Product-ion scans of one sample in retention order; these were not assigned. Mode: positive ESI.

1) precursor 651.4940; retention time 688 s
m/z (Th)	131.048	133.099	187.078	261.221	277.211	279.232	314.177	317.210	318.214	319.223	332.188	333.182	335.295	336.301	337.308	371.251	372.259	373.204	373.273	374.272	375.285	648.495	649.494	651.497
Height	4	3	5	6	4	6	11	51	10	3	18	5	28	5	4	9	5	4	88	13	3	7	7	100

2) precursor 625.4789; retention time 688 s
m/z (Th)	477.990	540.006	558.016	622.029	623.032	625.482
Height	5	12	4	100	25	5

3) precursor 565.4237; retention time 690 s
m/z (Th)	133.101	135.111	148.112	209.118	218.191	237.115	238.215	255.135	256.137	282.279	285.245	562.405	562.458	562.518	563.387	563.469	563.519	565.424
Height	8	8	9	23	10	20	16	25	14	12	12	9	10	21	11	13	8	100

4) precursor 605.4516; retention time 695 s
m/z (Th)	109.102	145.099	193.117	279.228	323.197	324.202	325.209	326.212	327.228	328.232	602.487	603.428	603.497
Height	5	3	4	12	48	10	26	3	100	15	4	4	5

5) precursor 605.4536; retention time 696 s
m/z (Th)	109.102	133.099	137.132	169.121	186.065	193.115	239.091	279.237	299.062	323.195	324.197	325.213	326.210	327.227	328.231	355.070	602.475	603.442	603.496
Height	6	6	5	4	5	6	6	7	6	52	10	20	6	100	19	7	16	6	10

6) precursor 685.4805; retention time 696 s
m/z (Th)	119.086	121.095	186.067	239.103	239.141	240.145	305.252	402.237	403.227	404.260	405.251	406.277	521.395	522.401	523.415	682.506	683.440	683.502	685.480
Height	7	6	11	7	100	24	6	6	10	9	5	20	71	23	6	9	7	17	38

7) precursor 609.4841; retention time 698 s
m/z (Th)	133.099	193.122	299.063	324.197	325.214	326.215	327.229	328.233	329.235	330.228	355.064	606.462	607.472	609.487
Height	4	3	4	5	14	7	100	23	7	3	8	7	25	47

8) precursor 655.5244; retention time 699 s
m/z (Th)	109.097	121.101	135.117	149.132	151.150	279.233	319.225	320.232	335.295	337.166	337.314	338.320	371.257	372.261	373.273	374.275	377.265	652.498	653.358	653.432	653.512	655.526
Height	4	3	4	3	3	4	19	8	5	8	10	3	28	6	13	5	7	10	3	6	76	100

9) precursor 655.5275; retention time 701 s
m/z (Th)	121.099	135.120	263.238	301.211	319.222	320.228	335.294	337.168	337.312	338.308	343.221	351.291	371.253	373.269	377.270	398.268	457.308	652.439	652.502	653.512	655.528
Height	2	2	2	2	10	3	4	3	9	3	2	2	6	8	8	2	2	2	6	52	100

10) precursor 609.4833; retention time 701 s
m/z (Th)	109.100	133.102	149.133	215.143	263.233	323.200	325.218	326.216	327.229	328.232	329.237	330.274	606.483	607.420	607.470	609.483
Height	5	7	4	9	6	8	15	11	100	29	5	5	10	7	31	56

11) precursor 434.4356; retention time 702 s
m/z (Th)	86.099	112.076	434.436
Height	3	6	100

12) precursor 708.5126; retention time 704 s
m/z (Th)	439.206	495.266	496.269	497.277	551.328	552.333	553.334	607.390	608.396	609.398	639.502	663.454	664.457	665.464	705.516	708.511
Height	10	50	14	4	76	32	5	100	40	8	5	87	45	8	3	6

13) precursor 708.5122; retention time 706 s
m/z (Th)	439.204	495.266	496.270	497.272	551.329	552.334	553.336	607.391	608.395	609.400	663.454	664.458	665.458
Height	9	61	20	4	89	32	6	100	43	8	94	48	10

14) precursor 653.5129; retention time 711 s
m/z (Th)	95.087	107.086	121.102	301.219	306.170	317.208	318.213	319.191	319.225	320.230	333.280	334.288	335.293	337.311	338.313	341.206	343.218	349.280	371.257	372.257	373.272	375.293	589.489	650.479	651.493	653.510
Height	1	1	2	1	2	25	5	1	9	2	5	1	3	21	7	1	2	1	8	2	2	4	1	2	6	100

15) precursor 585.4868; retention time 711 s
m/z (Th)	105.072	109.098	133.101	245.222	303.226	306.278	308.295	309.298	326.305	558.024	582.463	583.478	585.485
Height	7	5	12	5	5	26	27	4	6	8	7	8	100

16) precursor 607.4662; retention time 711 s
m/z (Th)	135.115	193.121	245.223	263.237	303.231	325.212	326.196	327.228	328.228	378.223	379.232	604.457	604.501	605.457	605.514	607.467
Height	3	3	3	4	3	29	5	32	6	17	4	5	6	19	8	100

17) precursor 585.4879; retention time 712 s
m/z (Th)	133.100	303.231	306.278	307.276	308.295	324.293	326.309	332.293	360.327	558.014	582.463	582.508	583.469	585.486
Height	10	8	29	6	15	6	7	7	4	6	5	4	8	100

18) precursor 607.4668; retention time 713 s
m/z (Th)	133.103	311.299	325.210	326.213	326.244	327.229	328.232	378.221	379.225	605.456	605.508	607.468
Height	6	4	37	9	3	42	10	12	3	15	7	100

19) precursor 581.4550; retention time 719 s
m/z (Th)	115.962	206.190	281.296	282.278	283.285	299.307	300.313	301.218	303.229	325.217	537.537	578.487	579.478	581.454
Height	4	3	4	28	9	13	4	3	6	4	6	3	3	100

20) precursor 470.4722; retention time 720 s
m/z (Th)	400.391	468.363	468.422	470.473
Height	7	5	6	100

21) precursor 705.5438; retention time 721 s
m/z (Th)	133.101	422.309	641.512	642.503	663.459	702.487	702.533	703.529	705.545
Height	8	6	29	7	4	5	7	11	100

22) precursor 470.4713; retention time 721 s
m/z (Th)	400.389	470.474
Height	6	100

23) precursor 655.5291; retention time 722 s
m/z (Th)	317.210	318.212	319.221	335.303	337.310	338.312	371.257	373.271	374.275	375.278	653.511	655.521
Height	39	6	9	3	15	4	8	100	21	6	83	20

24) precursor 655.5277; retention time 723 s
m/z (Th)	317.208	318.217	337.309	338.310	371.258	373.213	373.272	374.276	375.283	589.490	653.512	655.528
Height	47	4	23	4	7	3	100	30	6	4	87	21

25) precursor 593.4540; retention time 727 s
m/z (Th)	105.070	133.100	141.089	163.073	255.136	256.137	266.246	284.255	309.278	590.492	591.492	593.455
Height	3	22	3	7	29	8	5	5	4	16	11	100

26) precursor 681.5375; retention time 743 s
m/z (Th)	343.220	344.230	383.287	453.331	679.523	681.541
Height	69	8	7	16	23	100

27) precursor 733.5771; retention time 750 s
m/z (Th)	119.088	301.216	317.219	319.225	449.308	451.315	453.334	454.340	457.313	459.322	597.439	599.456	730.546	731.558	733.575
Height	7	13	7	5	5	17	83	31	10	5	6	6	10	25	100

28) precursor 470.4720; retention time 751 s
m/z (Th)	400.395	401.396	467.502	468.505	470.473
Height	12	4	9	4	100

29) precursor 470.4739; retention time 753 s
m/z (Th)	115.959	400.396	401.402	466.497	467.501	468.507	470.473
Height	3	11	5	3	23	10	100

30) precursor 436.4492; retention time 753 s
m/z (Th)	435.309	436.312	436.452
Height	13	9	100

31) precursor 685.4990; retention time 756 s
m/z (Th)	309.279	343.224	344.224	403.317	455.353	456.352	617.510	618.515	619.520	682.545	683.550
Height	6	12	6	10	9	5	100	34	11	46	38

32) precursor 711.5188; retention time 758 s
m/z (Th)	90.977	458.328	573.454	574.451	643.530	644.534	645.534	708.549	709.572
Height	9	5	10	7	100	42	11	8	17

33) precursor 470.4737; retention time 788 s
m/z (Th)	400.395	401.397	468.471	470.473
Height	16	7	4	100

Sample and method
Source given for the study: food metagenome
MS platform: maXis
Extract: ethanol-water
Material: food
Method: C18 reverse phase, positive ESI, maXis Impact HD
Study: GFOP - Food - Plate1-26;28
Tags: Food, Global FoodOmics, GFOP, Beverage
